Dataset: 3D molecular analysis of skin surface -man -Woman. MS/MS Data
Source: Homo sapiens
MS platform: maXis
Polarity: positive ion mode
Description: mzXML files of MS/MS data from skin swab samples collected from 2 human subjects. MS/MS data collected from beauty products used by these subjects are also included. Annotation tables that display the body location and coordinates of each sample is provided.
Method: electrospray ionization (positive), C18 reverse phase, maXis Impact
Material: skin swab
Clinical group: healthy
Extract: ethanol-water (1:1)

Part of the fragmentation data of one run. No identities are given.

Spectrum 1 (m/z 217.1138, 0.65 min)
114.9616 [54] 142.0487 [58] 155.1129 [60] 188.0580 [100] 192.9470 [75] 194.9507 [73] 215.1747 [65].

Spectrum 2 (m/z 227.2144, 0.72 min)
81.8734 [27] 111.9685 [30] 116.0437 [32] 116.0888 [29] 118.9428 [32] 143.9572 [26] 167.0060 [31] 183.1126 [100] 184.1136 [38] 186.9553 [28] 198.0134 [33] 211.1067 [30] 211.1448 [27] 225.0827 [32].

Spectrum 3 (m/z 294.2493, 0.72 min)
108.9837 [18] 122.9058 [17] 128.9030 [12] 160.1346 [100] 160.1579 [17] 161.0045 [20] 161.1418 [16] 167.1192 [14] 179.0748 [17] 195.0118 [13] 215.0579 [18] 248.1099 [14] 277.1330 [14] 294.2457 [20].

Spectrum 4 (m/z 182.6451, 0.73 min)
95.0815 [37] 97.9732 [58] 110.0980 [48] 124.0498 [93] 125.0262 [35] 125.0462 [42] 125.0618 [41] 130.0284 [64] 136.0766 [52] 141.9618 [100] 143.9572 [37] 144.0002 [47] 170.9119 [48] 181.0737 [96].

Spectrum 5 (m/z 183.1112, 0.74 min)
98.9644 [55] 100.9341 [45] 125.9915 [47] 136.0742 [70] 137.0230 [63] 141.9585 [72] 147.0634 [47] 160.9717 [55] 165.0956 [63] 169.0490 [60] 171.0628 [47] 181.0557 [55] 181.0793 [100] 181.1686 [59].

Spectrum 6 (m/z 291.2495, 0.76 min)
98.0973 [20] 124.1133 [15] 124.9773 [16] 146.1142 [20] 148.8062 [21] 159.1164 [17] 160.1334 [100] 186.9380 [21] 218.9156 [15] 230.1447 [20] 273.2133 [35] 274.2156 [18] 276.1303 [16] 289.2114 [16].

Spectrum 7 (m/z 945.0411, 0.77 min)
188.0716 [83] 235.0919 [70] 510.9656 [67] 596.0326 [74] 656.8092 [67] 666.9102 [67] 690.7703 [96] 772.8345 [98] 785.9123 [74] 815.3662 [100] 857.0027 [96] 880.3045 [76] 932.3613 [85] 945.0284 [74].

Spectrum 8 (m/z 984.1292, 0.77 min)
188.0689 [30] 588.0094 [41] 657.7582 [33] 669.0395 [29] 680.7335 [32] 725.0085 [32] 739.9217 [32] 742.5548 [37] 882.8452 [31] 907.2126 [55] 919.9703 [31] 922.0074 [100] 923.0167 [56] 943.9886 [31].

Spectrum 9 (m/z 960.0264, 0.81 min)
228.1294 [62] 387.0210 [58] 471.0923 [54] 492.9893 [54] 562.7402 [68] 580.8940 [52] 623.8036 [46] 632.7321 [43] 804.5037 [82] 810.9456 [63] 851.4714 [100] 859.9694 [54] 941.4896 [72] 944.4988 [49].

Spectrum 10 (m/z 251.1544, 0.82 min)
99.9847 [67] 112.9562 [82] 132.1634 [88] 151.8549 [10] 175.1105 [69] 190.0966 [71] 205.0448 [51] 216.0455 [80] 219.1130 [84] 234.1561 [100] 249.0481 [67].

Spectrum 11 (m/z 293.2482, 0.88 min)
110.0187 [22] 116.1124 [20] 134.0161 [23] 141.1110 [20] 142.1208 [49] 150.9843 [21] 154.9369 [25] 160.1342 [100] 161.0929 [20] 195.1325 [22] 249.0857 [19] 273.2137 [27] 274.2188 [21] 291.0960 [19].

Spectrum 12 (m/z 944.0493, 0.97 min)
162.0290 [50] 209.0740 [71] 416.5096 [67] 434.3058 [73] 437.2178 [58] 447.8256 [58] 518.8367 [44] 536.9422 [60] 724.8859 [73] 728.8077 [75] 754.6592 [81] 820.6885 [100] 845.1427 [85] 884.5911 [65].

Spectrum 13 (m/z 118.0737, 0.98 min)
97.9930 [87] 101.0262 [100] 116.0696 [32].

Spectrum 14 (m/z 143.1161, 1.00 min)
98.9844 [47] 114.0992 [58] 117.0601 [45] 117.9618 [58] 125.0954 [100] 131.9609 [58] 141.0616 [84].

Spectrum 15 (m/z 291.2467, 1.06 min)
101.0622 [55] 102.0951 [68] 114.1268 [61] 129.1044 [62] 130.0649 [49] 139.9976 [43] 142.1176 [100] 152.0354 [61] 159.9233 [53] 160.1344 [70] 167.8973 [61] 272.2061 [45] 273.2195 [84] 274.2225 [58].

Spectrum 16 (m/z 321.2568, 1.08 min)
103.8723 [100] 148.0596 [93] 160.1323 [73] 169.1942 [73] 188.1264 [64] 228.9702 [77] 233.8763 [66] 261.1284 [98] 275.1096 [98] 277.2195 [91] 300.0462 [9] 303.2017 [80].

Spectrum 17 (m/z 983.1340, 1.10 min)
189.8252 [33] 199.0371 [32] 266.9423 [47] 565.9552 [34] 606.0293 [31] 683.4260 [31] 715.6462 [39] 789.9820 [30] 801.4365 [33] 803.4941 [35] 805.2098 [34] 922.0128 [100] 923.0127 [27] 924.0072 [26].

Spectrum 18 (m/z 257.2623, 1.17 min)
111.0859 [97] 125.0374 [79] 133.0870 [65] 149.1317 [85] 153.1291 [66] 193.1212 [87] 209.8313 [76] 222.1250 [82] 223.0453 [68] 238.2206 [65] 241.1351 [68] 241.9362 [79] 246.0642 [100] 255.2384 [63].

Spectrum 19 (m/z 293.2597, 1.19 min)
89.0992 [12] 119.0513 [11] 123.0470 [12] 138.9140 [10] 142.1246 [16] 159.9558 [12] 160.1336 [100] 161.0576 [14] 161.1397 [22] 224.0480 [13] 241.7318 [17] 270.2030 [14] 273.2344 [15] 291.1572 [12].

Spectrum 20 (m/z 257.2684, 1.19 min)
85.0861 [82] 119.0340 [79] 169.1629 [71] 183.0970 [87] 185.1519 [65] 193.0050 [45] 209.1111 [66] 219.2101 [60] 224.0003 [32] 237.2356 [60] 243.0237 [69] 255.1270 [100].

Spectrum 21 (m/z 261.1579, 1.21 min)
119.9912 [42] 132.1046 [100] 133.0870 [47] 143.1085 [48] 145.1032 [43] 171.1019 [53] 172.0064 [45] 178.1333 [45] 200.0827 [46] 220.0329 [49] 223.0809 [55] 224.9425 [48] 243.2037 [43] 244.1188 [60].

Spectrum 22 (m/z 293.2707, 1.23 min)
117.0708 [15] 137.0650 [14] 139.0361 [13] 142.1223 [16] 142.9729 [14] 154.1849 [15] 158.1194 [15] 160.1339 [100] 161.1361 [15] 166.0893 [13] 181.0806 [12] 205.8721 [18] 247.1142 [13] 277.1796 [13].

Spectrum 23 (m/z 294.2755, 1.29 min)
110.0960 [16] 116.1060 [16] 122.8485 [13] 144.0003 [14] 152.0352 [14] 160.1339 [100] 161.1356 [15] 166.0791 [13] 181.0911 [13] 183.0836 [14] 183.1025 [13] 252.9830 [13] 275.2316 [13] 292.2211 [13].

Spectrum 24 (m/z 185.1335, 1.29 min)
97.0241 [8] 97.9719 [20] 111.0355 [22] 118.0655 [26] 118.9711 [13] 123.0471 [33] 141.9579 [17] 159.9710 [16] 168.9819 [28] 170.0442 [25] 183.0998 [100].

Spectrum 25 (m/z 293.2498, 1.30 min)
142.1207 [16] 155.0361 [16] 160.1340 [100] 161.1346 [17] 162.1480 [19] 179.0714 [17] 183.1994 [14] 187.9243 [14] 208.0679 [14] 209.1198 [14] 231.1117 [16] 234.9119 [15] 236.1304 [16] 273.1292 [13].

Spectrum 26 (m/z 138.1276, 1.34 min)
109.1023 [45] 110.9601 [73] 111.8781 [53] 114.9979 [100] 118.0482 [98] 120.8955 [42] 120.9765 [22] 121.9726 [84] 133.9217 [53] 135.8539 [38] 136.0744 [78] 136.1347 [80].

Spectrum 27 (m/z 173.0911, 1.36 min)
86.8631 [44] 110.0126 [82] 114.0877 [79] 125.9849 [65] 129.0456 [100] 130.9674 [89] 155.0659 [48] 155.1056 [66] 171.0969 [71].

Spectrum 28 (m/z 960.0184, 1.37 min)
380.1726 [73] 390.9538 [84] 398.8470 [70] 425.9275 [94] 501.9864 [54] 700.7121 [70] 725.4857 [65] 772.5028 [62] 781.4113 [62] 792.0724 [59] 809.8864 [92] 845.5126 [94] 940.9734 [100] 957.9895 [70].

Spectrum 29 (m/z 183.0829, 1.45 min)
97.9653 [55] 98.9824 [59] 113.9663 [46] 123.0736 [55] 137.0907 [51] 141.0969 [65] 141.9580 [100] 143.9645 [48] 152.0647 [76] 165.0905 [48] 169.9430 [37] 181.0842 [62].

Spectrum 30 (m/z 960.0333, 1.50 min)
190.0499 [61] 314.8641 [54] 356.0081 [79] 404.7864 [81] 404.9506 [63] 453.9564 [56] 501.1615 [63] 585.8925 [61] 641.0081 [70] 728.5919 [72] 761.4303 [58] 792.2958 [100] 836.0141 [96] 957.9800 [79].

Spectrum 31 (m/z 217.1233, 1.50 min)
106.8708 [49] 109.0959 [33] 137.0999 [100] 141.0897 [74] 148.0667 [97] 156.1008 [72] 177.0010 [47] 183.1912 [93] 198.1086 [97] 198.1535 [65] 199.0902 [60] 215.0491 [98].

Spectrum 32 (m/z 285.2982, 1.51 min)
95.0640 [63] 97.0652 [57] 113.0640 [57] 121.0989 [55] 127.0906 [58] 150.1369 [54] 164.9345 [67] 201.2016 [63] 225.0408 [63] 225.1095 [51] 226.9405 [72] 235.1619 [67] 239.1520 [72] 283.1483 [100].

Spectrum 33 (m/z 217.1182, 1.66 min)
99.0458 [60] 100.9882 [70] 128.9845 [88] 140.9835 [60] 174.9925 [73] 179.1069 [50] 183.1403 [97] 184.1030 [67] 199.1831 [45] 201.0072 [73] 204.0602 [100] 215.0202 [45] 215.0873 [80] 215.1749 [47].

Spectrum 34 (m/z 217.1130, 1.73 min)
114.9509 [79] 115.0555 [79] 116.1081 [94] 132.0034 [52] 144.0794 [54] 145.0817 [44] 155.0213 [83] 159.9660 [50] 174.9710 [69] 179.1015 [100] 181.9410 [65] 183.0967 [85] 201.1143 [58] 201.1821 [63].

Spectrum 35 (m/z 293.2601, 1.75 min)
98.9844 [18] 123.0466 [26] 124.0513 [15] 139.0374 [28] 140.0423 [16] 141.0450 [16] 160.1346 [100] 161.1348 [20] 166.0834 [52] 179.0750 [15] 186.0942 [17] 205.0982 [18] 246.1226 [17] 273.2182 [29].

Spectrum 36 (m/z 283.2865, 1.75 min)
116.0717 [96] 129.0320 [64] 133.0848 [77] 145.9676 [91] 153.0233 [77] 153.0947 [91] 220.9935 [91] 223.1014 [70] 223.1317 [62] 224.0601 [100] 231.0605 [79] 233.7727 [64] 237.2236 [85] 266.1041 [85].

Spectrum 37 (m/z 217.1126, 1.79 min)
99.0458 [23] 130.1125 [20] 143.0777 [20] 144.0817 [73] 170.9798 [21] 173.1071 [21] 177.0059 [25] 183.0703 [26] 183.0976 [100] 188.0691 [24] 190.1626 [20] 195.0398 [23] 196.9901 [26] 202.1150 [26].

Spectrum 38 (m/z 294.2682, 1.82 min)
112.0760 [21] 120.0763 [43] 124.0469 [26] 133.0985 [19] 140.1129 [19] 160.1332 [100] 161.1385 [23] 166.0800 [24] 206.0349 [22] 232.0976 [28] 246.1423 [21] 274.0839 [26] 275.2250 [20] 278.1004 [26].

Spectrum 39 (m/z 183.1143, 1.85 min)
97.9693 [61] 119.0427 [29] 125.9894 [89] 133.0251 [57] 135.0687 [79] 141.9583 [100] 153.0528 [71] 159.9685 [54] 165.0881 [64] 167.1091 [82].

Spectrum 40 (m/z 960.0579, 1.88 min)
502.9410 [80] 570.9179 [64] 706.9737 [57] 752.1517 [100] 780.5104 [64] 783.4653 [71] 817.3110 [48] 831.0394 [68] 848.6693 [66] 854.0344 [55] 869.0107 [50] 893.6160 [55] 904.3740 [79] 920.1034 [73].

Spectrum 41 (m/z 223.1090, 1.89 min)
112.0760 [94] 129.0026 [100] 130.9674 [81] 141.9563 [63] 156.9126 [69] 175.0763 [92] 179.0589 [52] 193.0687 [85] 195.1286 [69] 195.1481 [44] 202.9983 [79] 204.9679 [67] 221.0319 [75] 221.1592 [83].

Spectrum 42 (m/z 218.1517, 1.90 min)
121.8711 [24] 133.9286 [22] 139.0713 [12] 144.0822 [100] 145.0793 [23] 152.9839 [23] 155.0609 [28] 180.8448 [26] 182.0377 [43] 183.1024 [65] 184.1056 [23] 189.0677 [26] 201.1135 [32] 207.9732 [25].

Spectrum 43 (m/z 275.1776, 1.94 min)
76.9302 [14] 111.0838 [14] 159.0915 [13] 182.9545 [14] 188.0744 [13] 189.0774 [14] 205.0945 [25] 208.1426 [15] 231.0907 [14] 231.1245 [13] 235.9838 [13] 239.1388 [13] 257.1487 [100] 258.1600 [22].

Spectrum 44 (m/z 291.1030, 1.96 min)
105.0744 [17] 123.0437 [68] 127.1267 [18] 139.0395 [100] 140.0424 [44] 140.1107 [33] 144.0909 [19] 153.0603 [17] 160.1356 [82] 165.0575 [24] 166.0598 [19] 207.0274 [17] 207.0626 [53] 273.0793 [30].

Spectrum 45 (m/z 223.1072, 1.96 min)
113.0959 [100] 132.0126 [82] 141.9588 [86] 142.0655 [98] 147.0661 [96] 152.0305 [79] 157.1222 [50] 165.0524 [64] 181.9734 [25] 182.9815 [84] 188.0718 [86] 197.0376 [68] 205.0878 [66] 221.2215 [62].

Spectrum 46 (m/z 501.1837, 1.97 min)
78.0286 [63] 155.0833 [75] 219.1397 [64] 231.0455 [78] 256.9711 [95] 297.1440 [81] 302.2669 [63] 365.1419 [73] 401.7260 [69] 411.1216 [66] 424.0899 [100] 458.1985 [66] 485.2570 [66] 499.2953 [83].

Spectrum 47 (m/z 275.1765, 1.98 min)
111.0795 [43] 129.0676 [25] 136.9626 [25] 146.0542 [22] 147.0768 [41] 173.1332 [25] 183.0891 [24] 202.0847 [22] 238.1532 [23] 240.0579 [24] 240.1288 [26] 243.1946 [23] 257.1501 [100] 273.2182 [28].

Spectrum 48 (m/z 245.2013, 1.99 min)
132.1315 [45] 152.9248 [46] 179.1442 [44] 184.0921 [39] 187.0960 [54] 188.0114 [55] 199.1753 [47] 201.9987 [46] 210.1399 [74] 213.1450 [52] 227.1567 [40] 228.2317 [46] 243.1760 [100] 245.2012 [57].

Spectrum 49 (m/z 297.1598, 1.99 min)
129.1043 [71] 137.0231 [73] 139.0455 [100] 162.1430 [95] 164.8938 [75] 165.9048 [91] 186.0929 [91] 198.0249 [80] 207.0101 [70] 231.0362 [88] 237.9966 [66] 239.2365 [80] 263.2260 [70] 279.1512 [71].

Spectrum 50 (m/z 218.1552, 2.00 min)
98.9012 [55] 106.9450 [43] 112.0950 [53] 125.0574 [47] 136.0741 [42] 144.0830 [57] 157.0921 [44] 165.0983 [41] 173.1071 [40] 183.1024 [100] 184.1218 [42] 199.1044 [38] 201.1088 [54] 209.0768 [43].

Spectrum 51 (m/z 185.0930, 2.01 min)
97.9672 [41] 123.0792 [50] 125.0595 [50] 137.0999 [42] 141.9609 [51] 143.9668 [41] 144.9930 [46] 149.1316 [48] 155.1054 [38] 165.9738 [37] 166.1039 [100] 168.9896 [46] 182.9409 [44] 183.0978 [85].

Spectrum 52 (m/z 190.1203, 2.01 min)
75.9090 [21] 113.9736 [16] 119.0883 [18] 121.9611 [24] 138.0616 [12] 144.0623 [22] 144.1020 [100] 145.1020 [23] 149.9669 [27] 167.9822 [28] 170.9978 [21] 171.0993 [22] 172.0947 [24] 188.0634 [20].

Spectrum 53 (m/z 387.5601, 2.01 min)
85.9013 [81] 112.0907 [87] 112.9921 [85] 212.9473 [89] 251.0557 [74] 281.1461 [95] 281.2495 [79] 298.1358 [82] 349.6759 [100] 356.1550 [82] 360.2449 [74] 383.0818 [84] 385.1923 [87] 385.8824 [76].

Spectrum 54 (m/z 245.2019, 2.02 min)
113.0619 [71] 201.9674 [72] 202.0947 [58] 203.9918 [62] 207.1388 [53] 209.1514 [66] 216.1127 [76] 217.0616 [71] 225.1484 [56] 227.0935 [77] 227.1835 [63] 239.0813 [71] 243.1213 [53] 243.1797 [100].

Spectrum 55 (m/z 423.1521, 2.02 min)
139.0370 [38] 182.0483 [20] 185.0815 [21] 207.0683 [27] 223.0968 [52] 225.1075 [28] 291.0859 [100] 292.0829 [22] 375.0798 [21] 380.7007 [22] 413.2178 [21] 421.0784 [21] 421.1670 [21] 421.2855 [25].

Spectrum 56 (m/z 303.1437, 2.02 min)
130.9741 [41] 137.0599 [100] 139.0692 [39] 146.0661 [45] 151.0724 [41] 200.0630 [40] 214.1774 [38] 222.8016 [53] 227.1715 [38] 228.8754 [47] 242.2178 [43] 254.0094 [42] 274.1134 [41] 286.8472 [61].

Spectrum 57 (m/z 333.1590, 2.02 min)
114.0714 [62] 122.0535 [100] 123.0448 [72] 125.0551 [97] 159.0887 [82] 167.0549 [63] 167.0755 [82] 181.0696 [63] 201.0380 [60] 201.1199 [65] 205.0957 [73] 285.0166 [63] 313.3159 [57] 316.1331 [57].

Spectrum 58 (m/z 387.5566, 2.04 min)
159.1114 [65] 171.0812 [71] 199.0667 [65] 219.0836 [65] 225.0948 [71] 251.9932 [68] 256.9581 [79] 261.1508 [72] 301.2330 [66] 306.7881 [94] 319.1410 [78] 342.6820 [76] 346.6758 [69] 375.8513 [100].

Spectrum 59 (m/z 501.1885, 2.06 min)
153.1316 [69] 196.0276 [62] 212.0888 [59] 222.0954 [61] 280.0596 [56] 291.0725 [58] 299.1437 [63] 419.0517 [62] 427.0907 [59] 446.0501 [55] 464.2114 [56] 465.2281 [58] 479.8710 [100] 491.8502 [55].

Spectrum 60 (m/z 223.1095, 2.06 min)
121.0268 [100] 125.0107 [54] 137.0185 [68] 139.0737 [79] 171.0266 [93] 177.0171 [75] 179.1415 [36] 196.0499 [80] 197.0487 [80] 204.0687 [71] 207.0903 [62] 207.1390 [79] 221.1178 [75] 221.1681 [98].

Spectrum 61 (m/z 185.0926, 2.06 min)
95.0118 [27] 110.0397 [31] 112.9584 [22] 125.0611 [32] 128.9348 [21] 139.9622 [22] 141.1088 [22] 153.0564 [23] 155.0783 [32] 156.0737 [21] 156.1109 [21] 157.0298 [31] 165.0883 [23] 183.1049 [100].

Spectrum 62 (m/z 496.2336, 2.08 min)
125.0641 [42] 126.8374 [45] 133.0539 [40] 153.0523 [100] 154.0577 [59] 181.0831 [43] 185.0801 [67] 199.0876 [41] 227.0945 [62] 263.0951 [50] 264.0940 [44] 281.1049 [89] 297.1370 [54] 317.1290 [55].

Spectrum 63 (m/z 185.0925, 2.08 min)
110.0376 [55] 115.9645 [61] 125.0018 [44] 125.0574 [85] 126.0653 [50] 139.9858 [49] 141.9563 [43] 144.0266 [50] 153.0587 [100] 154.0614 [44] 155.0461 [53] 165.0983 [43] 166.0971 [49] 183.1052 [43].

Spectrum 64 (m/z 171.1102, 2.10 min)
88.9584 [70] 96.0816 [49] 110.9748 [58] 111.0052 [53] 119.0037 [46] 125.0592 [68] 126.0653 [52] 126.0944 [62] 134.9393 [42] 141.0544 [100] 141.1608 [59] 151.0358 [41] 168.1216 [56] 169.0544 [46].

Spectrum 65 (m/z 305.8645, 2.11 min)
137.0617 [58] 145.0530 [41] 183.9436 [43] 201.0692 [43] 214.8567 [52] 219.0217 [43] 221.0704 [45] 249.0419 [41] 259.0679 [100] 267.0496 [54] 268.0717 [43] 273.1227 [54] 291.0759 [48] 304.1899 [41].

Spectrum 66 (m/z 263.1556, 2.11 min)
132.1017 [41] 147.1167 [69] 189.0801 [8] 196.0387 [67] 201.0354 [82] 203.0551 [93] 209.1602 [25] 215.1339 [72] 237.0274 [72] 244.0892 [87] 245.1910 [74] 261.1364 [100].

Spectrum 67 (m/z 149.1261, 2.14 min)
90.0806 [66] 90.1127 [20] 102.0287 [39] 106.0250 [47] 110.0060 [47] 111.1026 [100] 119.0158 [55] 120.0785 [34] 120.1118 [69] 123.0802 [47] 130.0081 [29] 133.0090 [38].

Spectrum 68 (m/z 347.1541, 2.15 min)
126.0675 [11] 128.0392 [11] 139.0361 [18] 153.0557 [29] 154.0651 [18] 177.0037 [10] 185.0831 [100] 186.0830 [18] 215.1076 [12] 268.0749 [14] 283.0480 [9] 306.1818 [11] 311.1219 [24] 317.0920 [11].

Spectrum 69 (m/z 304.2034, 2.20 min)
95.0447 [12] 127.0858 [11] 137.0219 [11] 137.0596 [100] 138.0608 [17] 152.0008 [11] 153.1069 [13] 155.1203 [12] 185.1238 [12] 241.0764 [11] 258.8116 [14] 263.9981 [11] 273.1081 [20] 287.8390 [11].

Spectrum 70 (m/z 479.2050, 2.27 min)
136.0488 [38] 139.0793 [41] 154.0589 [39] 178.0643 [41] 185.0818 [41] 194.0570 [56] 197.0933 [37] 209.0825 [50] 209.1054 [36] 227.0947 [43] 251.0928 [59] 281.0996 [100] 299.1174 [41] 311.1121 [57].

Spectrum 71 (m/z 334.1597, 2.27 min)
98.9922 [34] 118.0655 [56] 120.0021 [37] 123.0453 [34] 137.0611 [100] 146.0709 [35] 167.0742 [88] 168.0674 [32] 188.0708 [79] 205.0970 [68] 210.0648 [33] 212.9851 [34] 244.0673 [33] 281.1662 [36].

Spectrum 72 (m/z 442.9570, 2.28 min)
79.9332 [30] 183.1186 [33] 205.0477 [32] 245.1833 [40] 269.1022 [32] 283.0647 [32] 301.1120 [35] 327.0603 [37] 371.0824 [33] 383.1198 [32] 399.1291 [38] 419.2104 [35] 427.1398 [34] 441.1727 [100].

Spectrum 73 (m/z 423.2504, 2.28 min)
129.0658 [63] 129.0975 [68] 151.0822 [60] 197.1352 [60] 269.1316 [67] 316.1156 [78] 323.1063 [58] 354.1895 [65] 356.2486 [60] 385.1518 [67] 386.1797 [68] 413.2746 [87] 421.2308 [100] 421.7485 [79].

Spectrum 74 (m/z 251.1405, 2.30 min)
137.8163 [45] 144.9116 [60] 147.0442 [58] 184.0516 [62] 186.0630 [100] 189.0883 [87] 189.1266 [52] 193.9905 [68] 207.0616 [35] 207.0816 [25] 217.1526 [77] 233.0855 [67] 233.2283 [70] 244.1451 [77].

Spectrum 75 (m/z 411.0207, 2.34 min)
123.0382 [27] 141.1040 [25] 171.1020 [33] 173.1384 [25] 202.1373 [33] 204.1340 [25] 245.0913 [27] 326.3195 [23] 338.1439 [25] 351.1140 [25] 366.1766 [24] 401.2112 [30] 408.6757 [24] 409.1810 [100].

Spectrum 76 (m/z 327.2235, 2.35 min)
95.8633 [49] 123.0405 [47] 163.9751 [56] 173.9905 [48] 177.1097 [49] 265.0727 [60] 265.1408 [47] 267.2743 [49] 282.0746 [56] 286.2848 [73] 295.1882 [50] 305.0999 [67] 321.8485 [56] 325.1669 [100].

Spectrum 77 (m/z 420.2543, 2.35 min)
129.1066 [67] 134.0419 [62] 139.0924 [63] 211.0958 [71] 291.0813 [83] 306.6974 [71] 346.0832 [60] 355.2053 [60] 358.7283 [72] 401.2347 [100] 402.2415 [85] 414.2296 [60] 414.7167 [67] 418.2693 [61].

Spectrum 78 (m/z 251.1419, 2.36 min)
100.9341 [14] 110.9140 [25] 129.0387 [100] 178.0777 [35] 178.1255 [72] 192.0773 [60] 193.0715 [68] 210.0331 [26] 223.0870 [74] 229.0682 [40] 232.0718 [70] 236.8191 [79] 249.1141 [77].

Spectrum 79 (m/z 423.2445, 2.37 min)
129.1044 [71] 197.1241 [70] 212.0916 [66] 291.0883 [72] 301.1294 [71] 364.1536 [67] 403.6824 [74] 405.0830 [67] 411.2988 [78] 417.0372 [79] 420.2375 [67] 420.7480 [100] 420.8901 [80] 421.2257 [87].

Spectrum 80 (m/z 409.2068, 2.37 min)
122.9985 [100] 169.1423 [93] 205.0990 [82] 228.0724 [69] 233.1675 [82] 261.1283 [71] 280.1361 [68] 297.2261 [66] 329.1367 [69] 343.1205 [74] 351.2110 [66] 367.6900 [79] 376.6812 [74] 401.9929 [69].

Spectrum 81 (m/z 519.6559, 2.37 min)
102.0528 [74] 183.1591 [55] 187.0690 [56] 262.1294 [51] 285.1545 [100] 340.1008 [52] 414.7081 [74] 415.8842 [68] 422.7669 [54] 461.1207 [61] 463.4612 [74] 473.8391 [68] 488.6731 [69] 517.2751 [54].

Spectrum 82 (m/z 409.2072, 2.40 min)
124.0469 [58] 131.0016 [64] 131.0517 [58] 164.0822 [66] 200.1026 [63] 221.1326 [84] 227.0578 [67] 322.0022 [74] 336.1489 [63] 346.8798 [100] 388.6946 [60] 390.8831 [69] 400.2314 [74] 406.2616 [78].

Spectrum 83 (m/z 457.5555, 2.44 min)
139.0854 [40] 143.1157 [42] 210.1254 [42] 243.1386 [62] 275.9319 [41] 339.1142 [47] 425.2090 [43] 434.4962 [52] 439.2672 [46] 444.2571 [42] 452.7711 [47] 453.2743 [100] 454.9282 [43] 455.4971 [46].

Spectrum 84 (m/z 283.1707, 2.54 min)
113.1360 [35] 117.0879 [31] 125.0618 [30] 135.0756 [31] 159.0033 [34] 159.0800 [31] 207.0987 [31] 214.0930 [37] 227.0681 [43] 229.2126 [36] 235.1376 [34] 251.0777 [99] 265.1456 [31] 281.1363 [100].

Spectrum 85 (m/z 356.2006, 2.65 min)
97.0751 [97] 129.1029 [78] 157.0271 [82] 165.0649 [80] 167.8094 [87] 197.0597 [80] 237.9872 [80] 288.0416 [98] 303.1978 [78] 303.6762 [97] 331.2012 [85] 345.6985 [82] 346.9647 [87] 354.2027 [100].

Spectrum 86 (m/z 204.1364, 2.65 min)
86.0969 [9] 96.0250 [9] 129.0703 [13] 130.9673 [11] 132.1136 [14] 151.0724 [12] 158.0037 [11] 158.1181 [100] 159.1213 [19] 166.0892 [10] 175.0288 [13] 186.1138 [11] 188.0688 [11] 202.1847 [12].

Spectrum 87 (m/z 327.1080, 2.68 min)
147.0467 [52] 175.0418 [100] 176.0421 [39] 177.0592 [60] 209.1284 [35] 233.1947 [36] 252.1384 [38] 285.2738 [47] 290.0885 [36] 313.1926 [36] 315.8254 [37] 325.1633 [92] 325.2238 [36] 325.2784 [41].

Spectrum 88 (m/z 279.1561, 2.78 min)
116.0566 [71] 134.0529 [70] 137.0626 [68] 142.0724 [68] 157.0670 [84] 179.0747 [94] 197.1043 [100] 198.0554 [76] 220.0653 [81] 223.0749 [78] 225.0948 [83] 237.0976 [70] 238.1068 [94] 251.1187 [79].

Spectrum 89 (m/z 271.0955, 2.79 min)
125.0639 [60] 133.0892 [53] 140.1080 [63] 149.1389 [64] 165.0674 [58] 178.9229 [49] 197.1239 [54] 202.8847 [83] 225.0797 [69] 225.1006 [65] 229.2177 [100] 235.0368 [62] 243.0608 [82] 257.1270 [47].

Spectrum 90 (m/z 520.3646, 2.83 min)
133.0892 [18] 134.0921 [17] 175.0919 [19] 177.1095 [18] 219.1035 [35] 221.1442 [17] 271.0798 [62] 279.0844 [19] 437.8791 [16] 440.8699 [20] 502.9449 [25] 503.3044 [100] 504.3094 [33] 516.8785 [17].

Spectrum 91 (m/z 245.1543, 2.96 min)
97.0984 [40] 127.0187 [43] 135.1332 [45] 149.0949 [42] 151.0036 [39] 167.0418 [57] 168.0799 [42] 171.1008 [100] 183.0563 [41] 183.1317 [47] 187.1745 [46] 189.1176 [42] 207.1270 [41] 226.1016 [41].
